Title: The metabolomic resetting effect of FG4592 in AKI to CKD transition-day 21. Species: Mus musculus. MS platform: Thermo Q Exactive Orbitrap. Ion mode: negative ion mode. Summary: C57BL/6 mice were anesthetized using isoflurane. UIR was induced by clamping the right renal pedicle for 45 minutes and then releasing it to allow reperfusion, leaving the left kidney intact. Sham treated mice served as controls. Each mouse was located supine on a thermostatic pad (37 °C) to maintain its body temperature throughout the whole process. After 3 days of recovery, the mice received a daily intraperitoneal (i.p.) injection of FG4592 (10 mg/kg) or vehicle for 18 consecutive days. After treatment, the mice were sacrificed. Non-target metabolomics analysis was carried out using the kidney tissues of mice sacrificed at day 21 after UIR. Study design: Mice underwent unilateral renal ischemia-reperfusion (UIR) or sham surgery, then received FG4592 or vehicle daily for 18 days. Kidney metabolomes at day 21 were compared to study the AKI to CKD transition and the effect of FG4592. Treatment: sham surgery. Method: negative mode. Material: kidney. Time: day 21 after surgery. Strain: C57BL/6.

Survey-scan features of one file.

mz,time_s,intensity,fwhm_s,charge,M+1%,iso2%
167.931,716,3.1e4,18,-,-,-
278.982,716,3.0e4,9,-,-,-
116.933,716,2.8e4,6,-,-,-
325.203,716,2.3e4,5,-,-,-
193.061,716,2.6e4,15,-,-,-
185.118,716,2.5e4,6,-,-,-
427.220,716,2.3e4,10,-,-,-
308.993,717,9.0e4,26,-,-,-
201.906,717,8.1e4,22,-,-,-
134.899,717,5.2e4,9,-,-,-
255.197,717,4.0e4,11,-,-,-
177.030,717,3.3e4,25,-,-,-
412.967,717,3.2e4,3,-,-,-
368.093,717,2.7e4,6,-,-,-
155.938,717,2.5e4,7,-,-,-
176.046,717,2.2e4,7,-,-,-
118.898,718,2.2e5,61,-,-,-
102.955,718,4.4e4,24,-,-,-
132.029,718,2.3e4,5,-,-,-
134.888,718,5.7e4,19,-,-,-
167.034,718,5.5e4,169,-,-,-
313.239,718,5.1e4,8,-,-,-
195.999,718,3.1e4,5,-,-,-
94.028,718,3.0e4,10,-,-,-
140.009,718,2.6e4,9,-,-,-
162.981,718,2.5e4,8,-,-,-
195.066,718,2.5e4,5,-,-,-
154.013,718,2.5e4,12,-,-,-
612.264,719,1.1e5,5,2,58,-
287.223,719,3.0e4,5,-,-,-
283.192,719,2.3e4,12,-,-,-
161.081,719,2.3e4,5,-,-,-
335.224,719,3.5e5,6,1,19,-
294.208,719,2.1e5,4,1,15,-
237.117,719,1.6e5,4,-,-,-
239.165,719,1.3e5,7,-,-,-
208.097,719,3.0e4,28,-,-,-
374.019,719,2.9e4,4,-,-,-
116.923,719,2.8e4,13,-,-,-
189.030,719,2.4e4,11,-,-,-
277.145,720,2.5e5,4,1,21,-
116.932,720,3.2e4,6,-,-,-
119.898,720,3.1e4,15,-,-,-
269.088,720,3.1e4,21,-,-,-
150.039,720,2.9e4,19,-,-,-
116.024,720,2.8e4,10,-,-,-
363.215,721,2.1e5,4,-,-,-
336.196,721,1.8e5,4,-,-,-
346.224,721,1.7e5,4,-,-,-
162.019,721,1.3e5,456,-,-,-
270.208,721,1.2e5,4,-,-,-
149.023,721,5.9e4,84,-,-,-
185.010,721,2.7e4,8,-,-,-
192.102,721,2.5e4,6,-,-,-
141.066,721,2.5e4,11,-,-,-
528.311,721,2.5e4,9,-,-,-
190.050,721,2.4e4,9,-,-,-
641.267,722,9.4e4,3,2,68,-
125.899,722,6.6e4,9,-,-,-
192.038,723,3.7e4,23,-,-,-
141.054,723,2.6e4,5,-,-,-
169.061,723,3.5e4,23,-,-,-
291.197,723,2.5e4,14,-,-,-
142.923,724,3.0e5,9,-,-,-
627.269,724,8.0e4,2,-,-,-
125.899,724,7.9e4,6,-,-,-
134.888,724,6.4e4,10,-,-,-
161.023,724,4.6e4,137,-,-,-
152.071,724,2.7e4,6,-,-,-
299.081,724,2.5e4,5,-,-,-
157.013,724,2.5e4,6,-,-,-
362.077,724,2.4e4,3,-,-,-
124.039,725,3.3e5,5,-,-,-
146.907,725,9.2e4,66,-,-,-
180.029,725,3.8e4,34,-,-,-
179.045,725,3.3e4,8,-,-,-
166.993,725,3.1e4,18,-,-,-
345.087,725,3.1e4,5,-,-,-
116.932,725,3.0e4,7,-,-,-
135.011,725,2.9e4,7,-,-,-
374.958,725,2.2e4,5,-,-,-
165.030,725,4.7e4,82,-,-,-
546.282,725,4.3e4,33,-,-,-
183.076,725,3.2e4,6,-,-,-
168.004,725,2.3e4,6,-,-,-
142.923,726,2.9e5,10,-,-,-
391.214,726,2.8e5,4,1,23,-
149.988,726,4.8e4,13,-,-,-
316.936,726,3.1e4,4,-,-,-
163.003,726,2.7e4,4,-,-,-
599.256,727,1.2e5,4,2,59,-
336.985,727,1.0e5,4,-,-,-
258.154,727,7.7e4,4,-,-,-
335.153,727,5.9e4,3,-,-,-
173.045,727,5.5e4,62,-,-,-
671.314,727,4.8e4,3,-,-,-
151.889,727,3.8e4,22,-,-,-
249.150,727,3.5e4,3,-,-,-
159.055,727,3.1e4,25,-,-,-
166.025,727,2.8e4,9,-,-,-
